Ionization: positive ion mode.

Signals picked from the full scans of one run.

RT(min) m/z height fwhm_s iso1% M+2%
1.24 147.954 4.2e1 8 - -
1.26 101.967 1.2e2 28 15 -
1.28 118.087 1.6e2 5 - -
1.28 125.972 3.2e1 14 - -
1.29 130.087 3.2e2 4 - -
1.29 479.966 8.5e1 5 - -
1.29 243.982 3.1e1 7 - -
1.29 144.969 3.1e1 12 - -
1.34 187.988 1.4e2 4 - -
1.34 117.962 1.0e2 7 - -
1.36 141.987 4.6e1 28 - -
1.38 411.017 4.1e1 10 - -
1.39 308.093 7.9e2 5 - -
1.39 493.980 6.9e2 7 - -
1.39 495.977 3.7e2 5 - -
1.39 482.112 1.2e2 5 - -
1.39 497.973 9.3e1 7 - -
1.39 496.974 9.1e1 7 - -
1.39 411.010 8.7e1 6 - -
1.39 178.039 8.5e1 7 - -
1.39 251.968 6.8e1 5 - -
1.39 145.053 3.7e1 6 - -
1.41 358.099 1.3e3 4 - -
1.41 196.047 1.3e3 4 - -
1.41 440.983 7.2e2 5 - -
1.41 129.019 2.3e2 5 - -
1.41 360.101 1.9e2 4 - -
1.41 146.066 1.6e2 4 - -
1.41 150.061 9.3e1 5 - -
1.41 157.013 7.6e1 5 - -
1.43 289.983 3.0e2 4 - -
1.43 157.978 1.9e2 6 - -
1.43 291.978 1.2e2 6 - -
1.43 568.866 9.0e1 4 - -
1.43 159.974 8.2e1 5 - -
1.43 287.963 8.1e1 6 - -
1.43 296.959 5.8e1 4 - -
1.43 435.875 5.6e1 5 - -
1.43 188.984 3.2e1 14 - -
1.46 332.136 1.2e2 4 - -
